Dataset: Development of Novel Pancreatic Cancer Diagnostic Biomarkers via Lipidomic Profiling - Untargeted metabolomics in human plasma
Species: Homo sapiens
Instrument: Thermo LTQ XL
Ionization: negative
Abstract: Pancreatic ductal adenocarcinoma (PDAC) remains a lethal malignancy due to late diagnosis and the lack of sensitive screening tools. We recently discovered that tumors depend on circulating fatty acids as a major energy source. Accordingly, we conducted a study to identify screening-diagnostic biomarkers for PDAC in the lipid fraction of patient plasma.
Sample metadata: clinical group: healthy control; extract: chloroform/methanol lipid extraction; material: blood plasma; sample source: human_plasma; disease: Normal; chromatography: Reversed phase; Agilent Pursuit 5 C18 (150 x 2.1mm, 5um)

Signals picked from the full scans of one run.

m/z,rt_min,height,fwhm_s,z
313.1,3.33,2.5e5,4,-
249.0,3.33,1.4e5,32,-
277.2,3.33,1.4e5,4,-
339.2,3.40,2.9e5,8,-
297.2,3.40,1.4e5,7,-
243.2,3.48,1.2e5,13,-
512.3,3.52,4.9e5,5,1
229.2,3.52,5.6e4,4,-
586.3,3.53,3.1e5,5,1
257.2,3.56,9.0e4,38,-
498.3,3.56,7.9e4,3,-
169.0,3.57,7.5e4,53,-
187.1,3.57,5.4e4,7,-
319.2,3.58,2.7e5,5,-
317.2,3.63,1.0e5,4,-
378.2,3.66,9.8e4,4,-
528.3,3.66,8.7e4,4,-
538.3,3.67,6.9e5,5,1
473.3,3.68,8.9e5,6,1
269.2,3.68,8.5e4,6,-
297.2,3.69,8.5e4,8,-
341.2,3.72,1.9e5,5,-
249.1,3.75,1.3e5,4,-
612.3,3.78,3.0e5,5,1
588.3,3.80,3.8e5,5,1
524.3,3.80,3.3e5,5,1
526.3,3.80,1.1e5,4,-
500.3,3.83,1.7e5,5,-
295.2,3.84,9.8e4,4,-
564.3,3.86,1.1e6,5,1
476.3,3.86,2.9e5,4,-
285.2,3.86,1.2e5,31,-
554.3,3.86,7.9e4,3,-
542.3,3.92,6.3e4,3,-
379.2,3.93,3.6e5,4,-
333.2,3.93,9.0e4,3,-
608.3,3.93,7.8e4,8,-
452.3,3.94,7.6e4,3,-
369.2,3.94,7.5e4,3,-
159.1,3.94,4.6e4,8,-
173.1,3.95,1.2e5,45,-
187.1,3.95,6.7e4,21,-
201.1,3.95,4.6e4,4,-
181.0,3.96,7.4e4,8,-
327.3,3.96,5.1e4,3,-
590.3,3.99,1.1e5,3,-
271.2,4.00,1.1e5,40,-
566.3,4.00,1.0e5,3,-
530.3,4.01,1.4e5,9,-
250.1,4.02,1.0e5,11,-
540.3,4.07,3.3e6,7,1
452.3,4.07,2.8e5,5,1
480.3,4.08,3.9e4,5,-
608.3,4.10,5.7e4,2,-
339.2,4.11,7.3e5,5,1
297.2,4.13,2.2e5,4,-
145.1,4.13,5.2e4,5,-
566.3,4.14,1.1e6,5,1
556.3,4.14,7.1e4,4,-
478.3,4.16,1.2e5,4,-
301.2,4.17,5.3e5,5,1
229.2,4.19,4.7e4,10,-
271.2,4.20,9.4e5,4,1
269.2,4.20,7.1e4,4,-
277.2,4.22,7.0e4,3,-
436.3,4.25,1.3e5,4,-
524.3,4.26,8.9e4,4,-
201.1,4.27,4.7e4,7,-
187.1,4.28,5.7e4,11,-
554.3,4.30,1.4e5,5,-
297.2,4.30,1.1e5,6,-
465.3,4.31,1.1e5,7,-
325.3,4.31,5.1e4,7,-
181.0,4.32,1.7e5,19,-
249.0,4.32,1.4e5,11,-
103.0,4.32,1.0e5,17,-
253.2,4.32,1.0e5,2,-
175.0,4.32,6.4e4,8,-
339.3,4.32,5.0e4,3,-
526.3,4.35,7.9e4,2,-
327.2,4.38,2.6e6,5,1
363.2,4.38,6.3e5,4,1
365.2,4.38,2.0e5,4,-
395.2,4.38,1.7e5,5,-
283.2,4.38,1.3e5,3,-
735.6,4.39,7.0e4,4,-
659.5,4.41,1.5e5,7,1
303.2,4.42,5.9e5,5,1
479.4,4.42,1.2e5,7,-
509.3,4.43,8.6e4,2,-
349.3,4.46,8.4e5,3,1
113.0,4.47,8.3e5,20,-
359.3,4.47,3.6e5,4,-
391.3,4.47,1.8e5,2,-
299.3,4.49,2.7e5,4,-
313.3,4.49,2.6e5,16,-
355.3,4.49,1.9e5,15,-
279.2,4.50,1.1e6,3,1
341.3,4.50,2.9e5,6,-
363.2,4.51,1.8e5,3,-
480.3,4.52,4.1e5,4,1
568.4,4.53,1.4e6,6,1
329.2,4.53,2.9e5,4,-
558.3,4.54,7.7e4,4,-
744.4,4.55,9.7e4,4,-
169.0,4.57,5.0e4,8,-
465.3,4.59,3.9e5,6,1
493.4,4.59,6.4e4,5,-
145.1,4.61,5.1e4,4,-
173.1,4.62,1.3e5,9,-
159.1,4.63,4.8e4,5,-
187.1,4.64,7.5e4,8,-
229.2,4.64,5.7e4,7,-
243.2,4.64,4.9e4,7,-
215.2,4.64,4.0e4,4,-
201.1,4.65,6.2e4,7,-
257.2,4.68,5.1e4,7,-
299.3,4.69,3.2e5,6,1
103.0,4.69,5.3e4,5,-
464.3,4.72,1.1e5,3,-
369.3,4.72,1.7e5,4,-
297.2,4.72,1.5e5,6,-
255.2,4.73,4.0e5,4,-
355.3,4.73,2.6e5,12,1
301.2,4.73,9.3e4,3,-
305.2,4.74,9.6e4,3,-
353.3,4.74,8.9e4,13,-
327.3,4.77,2.7e5,7,-
325.3,4.77,2.2e5,5,-
249.0,4.77,1.5e5,14,-
113.0,4.78,1.2e6,12,-
331.3,4.81,2.0e5,3,-
493.3,4.81,8.4e4,4,-
281.2,4.82,2.1e6,4,1
327.3,4.82,3.8e5,4,-
369.3,4.82,2.3e5,10,-
507.3,4.82,1.2e5,4,-
563.5,4.82,1.0e5,2,-
365.2,4.82,9.1e4,4,-
139.0,4.82,8.9e4,10,-
317.2,4.83,2.2e5,5,-
181.0,4.83,2.1e5,13,-
381.3,4.83,8.5e4,12,-
367.3,4.83,8.2e4,13,-
297.2,4.84,1.0e5,3,-
397.4,4.84,9.2e4,5,-
344.3,4.84,8.9e4,3,-
393.3,4.87,1.6e5,3,-
334.3,4.87,1.5e5,3,-
299.3,4.87,6.3e4,4,-
257.2,4.90,5.6e4,4,-
187.1,4.91,8.9e4,10,-
229.2,4.91,6.8e4,22,-
243.2,4.91,5.3e4,4,-
215.2,4.91,5.0e4,2,-
377.3,4.96,1.0e6,5,1
387.3,4.96,5.1e5,4,1
379.3,4.96,3.1e5,5,-
404.3,4.96,1.8e5,5,-
103.0,4.96,7.1e4,9,-
346.2,5.00,6.8e5,5,1
564.3,5.00,6.2e5,5,1
169.0,5.02,5.5e4,16,-
243.2,5.07,4.9e4,5,-
139.0,5.12,3.6e4,5,-
91.0,5.13,7.3e4,15,-
257.2,5.13,5.2e4,14,-
243.2,5.14,5.2e4,9,-
313.3,5.14,3.4e4,5,-
658.5,5.15,6.4e4,4,-
201.1,5.17,7.8e4,20,-
173.1,5.18,1.7e5,21,-
187.1,5.18,9.3e4,11,-
145.1,5.18,6.0e4,13,-
215.2,5.18,5.5e4,13,-
159.1,5.19,6.5e4,13,-
250.1,5.21,5.4e4,13,-
491.3,5.22,8.7e4,3,-
393.2,5.29,1.1e5,5,-
283.3,5.30,8.1e5,5,1
329.3,5.30,1.9e5,5,-
411.4,5.30,1.3e5,9,-
370.3,5.30,1.1e5,5,-
327.3,5.30,7.5e4,11,-
381.3,5.30,7.1e4,6,-
425.4,5.30,6.5e4,6,-
367.2,5.31,4.3e5,6,-
383.4,5.31,1.9e5,10,-
355.3,5.31,1.8e5,9,-
397.4,5.31,1.6e5,10,-
372.3,5.31,1.5e5,4,-
313.3,5.31,7.1e4,12,-
409.4,5.32,6.9e4,7,-
353.3,5.33,6.8e5,5,1
309.3,5.33,1.3e5,3,-
299.3,5.33,7.9e4,12,-
243.2,5.34,9.1e4,6,-
117.0,5.34,8.8e4,9,-
271.2,5.34,8.6e4,11,-
257.2,5.34,8.5e4,6,-
285.2,5.34,8.2e4,11,-
293.2,5.34,7.8e4,13,-
229.2,5.35,9.8e4,5,-
187.1,5.35,9.2e4,8,-
215.2,5.35,6.6e4,7,-
173.1,5.36,1.5e5,5,-
201.1,5.36,8.1e4,5,-
321.3,5.39,6.9e4,5,-
405.3,5.45,7.8e4,5,-
62.0,5.45,5.5e4,8,-
139.0,5.46,9.6e4,15,-
165.0,5.46,6.8e4,13,-
447.4,5.46,6.5e4,6,-
433.3,5.46,5.8e4,6,-
391.3,5.46,5.6e4,4,-
419.3,5.46,5.3e4,5,-
115.1,5.46,4.9e4,18,-
615.5,5.48,4.2e4,3,-
605.4,5.48,5.0e4,4,-
885.5,5.49,2.0e5,12,1
115.1,5.50,3.9e4,3,-
91.0,5.52,7.5e4,7,-
861.5,5.53,4.3e4,9,-
173.1,5.60,8.2e4,8,-
201.1,5.62,4.5e4,9,-
169.0,5.63,6.4e4,409,-
285.2,5.66,3.7e4,30,-
425.4,5.66,2.9e4,14,-
145.1,5.72,5.3e4,60,-
293.2,5.72,4.1e4,35,-
271.2,5.72,3.5e4,31,-
229.2,5.73,5.5e4,40,-
299.3,5.73,3.2e4,28,-
355.3,5.74,3.1e4,4,-
257.2,5.75,4.8e4,35,-
215.2,5.75,4.4e4,54,-
243.2,5.80,4.1e4,50,-
139.0,5.81,3.1e4,12,-
201.1,5.82,5.8e4,50,-
446.4,5.82,3.0e4,6,-
313.3,5.82,2.6e4,13,-
173.1,5.83,1.3e5,51,-
187.1,5.83,7.1e4,27,-
159.1,5.89,5.2e4,59,-
103.0,5.90,4.1e4,14,-
138.0,5.90,3.0e4,60,-
729.6,5.92,4.5e4,6,-
91.0,5.93,5.3e4,36,-
130.0,5.93,3.4e4,9,-
699.6,5.95,2.7e4,3,-
719.5,6.03,1.3e5,7,1
653.6,6.06,8.3e4,7,1
643.6,6.06,4.2e4,5,-
131.1,6.08,3.5e4,48,-
745.5,6.15,1.7e5,8,1
187.1,6.18,5.1e4,3,-
554.5,6.18,2.5e4,3,-
271.2,6.21,2.2e4,15,-
187.1,6.26,5.8e4,12,-
181.0,6.27,6.9e4,43,-
113.0,6.29,5.2e5,43,-
249.0,6.29,5.6e4,17,-
103.0,6.29,4.0e4,18,-
130.0,6.29,3.4e4,12,-
733.5,6.37,5.6e4,8,-
157.0,6.39,3.7e4,40,-
800.5,6.44,2.4e4,4,-
219.0,6.44,2.3e4,6,-
115.1,6.49,1.3e4,4,-
129.0,6.53,2.5e4,11,-
824.5,6.54,1.5e5,9,1
250.1,6.54,9.5e4,61,1
155.0,6.54,4.9e4,21,-
103.0,6.54,2.1e4,6,-
239.1,6.54,2.1e4,14,-
187.1,6.60,3.3e4,4,-
181.0,6.61,1.7e4,3,-
163.0,6.62,1.5e4,34,-
800.5,6.64,2.1e4,5,-
233.2,6.69,7.9e3,4,-
747.6,6.71,3.1e5,8,1
737.5,6.73,1.5e4,6,-
850.6,6.82,8.7e4,10,1
773.6,6.89,1.3e4,3,-
776.5,6.90,3.9e4,6,1
131.1,6.90,1.1e4,7,-
582.5,6.95,1.9e4,6,-
826.6,6.99,1.0e5,9,1
852.6,7.07,1.5e4,9,-
103.0,7.12,3.8e4,34,-
129.0,7.12,3.8e4,34,-
802.6,7.17,1.3e5,13,1
131.1,7.24,1.6e4,14,-
138.0,7.26,2.1e4,10,-
187.1,7.29,3.1e4,16,-
111.0,7.31,2.2e4,28,-
852.6,7.33,3.9e4,8,1
722.5,7.38,8.8e4,5,1
395.4,7.38,4.1e4,10,-
764.5,7.38,3.3e4,3,-
437.4,7.40,2.6e4,7,-
293.2,7.40,2.4e4,10,-
495.3,7.42,4.7e4,10,-
748.5,7.45,6.5e4,6,-
828.6,7.45,6.4e4,13,1
381.4,7.45,3.4e4,10,-
409.4,7.45,3.4e4,10,-
469.3,7.45,3.2e4,7,-
299.3,7.45,3.0e4,12,-
113.0,7.46,1.5e6,7,1
130.0,7.46,4.6e4,7,-
423.4,7.46,3.3e4,9,-
271.2,7.46,3.1e4,14,-
141.0,7.47,4.3e4,10,-
127.0,7.47,3.2e4,12,-
285.2,7.47,3.2e4,13,-
139.0,7.47,2.8e4,6,-
327.3,7.47,2.5e4,8,-
187.1,7.48,4.8e4,12,-
181.0,7.48,3.6e4,9,-
243.2,7.48,3.2e4,12,-
313.3,7.48,2.5e4,6,-
157.0,7.49,5.1e4,8,-
201.1,7.49,4.4e4,23,-
257.2,7.49,3.6e4,14,-
215.2,7.49,2.8e4,23,-
229.2,7.50,3.8e4,17,-
205.0,7.51,2.6e4,16,-
173.1,7.52,8.6e4,28,-
155.0,7.52,7.4e4,87,-
187.1,7.52,4.5e4,11,-
293.2,7.52,3.1e4,7,-
193.0,7.53,2.5e4,3,-
145.1,7.56,3.9e4,14,-
159.1,7.56,3.2e4,10,-
138.0,7.56,2.7e4,10,-
239.1,7.56,2.0e4,67,-
812.6,7.60,2.2e4,5,-
163.0,7.61,1.4e4,25,-
775.6,7.64,7.0e4,7,1
778.6,7.69,2.0e4,6,-
878.6,7.70,2.9e4,7,1
804.6,7.84,1.3e5,12,1
103.0,7.95,3.5e4,34,-
854.6,7.98,6.7e4,10,1
159.1,8.00,2.0e4,25,-
215.2,8.04,1.3e4,11,-
250.1,8.08,9.2e4,48,1
129.0,8.09,3.5e4,41,-
830.6,8.15,1.2e5,15,1
163.0,8.25,1.6e4,15,-
293.2,8.35,1.9e4,9,-
249.0,8.36,4.0e4,9,-
175.0,8.36,1.9e4,7,-
103.0,8.39,2.7e4,6,-
750.5,8.42,2.2e4,5,-
129.0,8.49,2.3e4,11,-
857.6,8.50,3.3e4,13,-
856.6,8.54,6.0e4,13,-
91.0,8.61,3.6e4,40,-
113.0,8.68,5.6e5,19,-
173.1,8.68,9.2e4,48,-
103.0,8.68,5.0e4,11,-
187.1,8.68,4.8e4,48,-
201.1,8.68,3.8e4,41,-
157.0,8.68,3.2e4,19,-
229.2,8.68,3.1e4,46,-
131.1,8.68,2.6e4,50,-
243.2,8.68,2.5e4,43,-
219.0,8.68,2.1e4,49,-
181.0,8.69,8.0e4,17,-
249.0,8.69,6.6e4,14,-
159.1,8.69,4.0e4,49,-
145.1,8.69,4.0e4,53,-
130.0,8.69,3.8e4,13,-
215.2,8.69,2.9e4,39,-
257.2,8.69,2.2e4,32,-
293.2,8.69,2.1e4,8,-
175.0,8.69,2.1e4,20,-
138.0,8.79,3.0e4,117,-
803.6,8.85,6.9e4,11,1
830.6,8.94,2.0e4,15,-
205.0,8.96,1.7e4,23,-
829.6,9.04,3.1e4,20,-
832.6,9.09,7.2e4,15,1
239.1,9.13,2.0e4,24,-
855.7,9.14,4.2e4,15,1
111.0,9.14,2.4e4,14,-
129.0,9.14,2.3e4,17,-
219.0,9.20,2.0e4,10,-
638.6,9.23,2.1e4,5,-
257.2,9.28,2.0e4,13,-
243.2,9.30,2.3e4,14,-
157.0,9.48,3.9e4,67,-
293.2,9.48,2.3e4,20,-
241.1,9.48,2.1e4,4,-
139.0,9.49,2.4e4,47,-
243.1,9.55,2.0e4,12,-
131.1,9.64,2.3e4,14,-
113.0,9.81,7.4e5,64,-
